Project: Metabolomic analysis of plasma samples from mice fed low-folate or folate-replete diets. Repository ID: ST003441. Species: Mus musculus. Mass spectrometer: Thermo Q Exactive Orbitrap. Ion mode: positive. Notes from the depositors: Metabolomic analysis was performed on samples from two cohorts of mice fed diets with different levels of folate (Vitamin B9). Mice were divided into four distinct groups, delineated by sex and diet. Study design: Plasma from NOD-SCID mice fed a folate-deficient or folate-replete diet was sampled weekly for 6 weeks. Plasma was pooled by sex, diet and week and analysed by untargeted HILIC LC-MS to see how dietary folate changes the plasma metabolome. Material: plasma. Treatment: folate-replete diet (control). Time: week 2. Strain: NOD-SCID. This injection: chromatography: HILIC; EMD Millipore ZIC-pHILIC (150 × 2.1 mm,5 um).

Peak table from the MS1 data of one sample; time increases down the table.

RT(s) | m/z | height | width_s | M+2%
1197 | 212.176 | 1.3e5 | 9 | -
1198 | 351.937 | 1.9e5 | 44 | -
1198 | 168.138 | 1.9e5 | 96 | -
1198 | 452.881 | 1.8e5 | 38 | -
1198 | 438.841 | 1.3e5 | 53 | -
1198 | 311.945 | 1.3e5 | 35 | -
1198 | 274.932 | 8.8e4 | 56 | -
1199 | 102.055 | 8.6e5 | 334 | -
1199 | 374.903 | 3.5e5 | 51 | -
1199 | 120.024 | 1.2e5 | 72 | -
1199 | 119.040 | 1.1e5 | 52 | -
1199 | 261.121 | 9.8e4 | 46 | -
1199 | 396.915 | 7.7e4 | 35 | -
1631 | 1091.788 | 9.7e4 | 2 | -
1637 | 1089.532 | 8.0e4 | 1 | -
1639 | 1095.899 | 7.5e4 | 2 | -
1639 | 1091.911 | 7.3e4 | 2 | -
1642 | 1015.820 | 7.8e4 | 9 | -
1642 | 1084.046 | 7.4e4 | 1 | -
1644 | 1063.808 | 7.7e4 | 1 | -
1644 | 1030.951 | 7.3e4 | 2 | -
1646 | 1059.693 | 8.0e4 | 2 | -
1647 | 1094.752 | 7.8e4 | 2 | -
1647 | 1062.818 | 8.7e4 | 2 | -
1648 | 1073.440 | 8.6e4 | 3 | -
1648 | 1089.155 | 8.6e4 | 2 | -
1648 | 1091.159 | 7.7e4 | 2 | -
1648 | 1089.279 | 1.9e5 | 3 | -
1648 | 1095.416 | 7.3e4 | 1 | -
1649 | 1091.661 | 1.7e5 | 5 | -
1649 | 1091.783 | 1.5e5 | 3 | -
1649 | 1092.156 | 1.1e5 | 4 | -
1649 | 1098.336 | 8.0e4 | 2 | -
1649 | 1084.322 | 1.2e5 | 1 | -
1649 | 1015.482 | 9.2e4 | 4 | -
1649 | 1051.821 | 8.3e4 | 2 | -
1649 | 1032.326 | 7.4e4 | 2 | -
1649 | 1091.910 | 1.5e5 | 3 | -
1649 | 1016.151 | 1.3e5 | 3 | -
1649 | 1058.328 | 9.4e4 | 2 | -
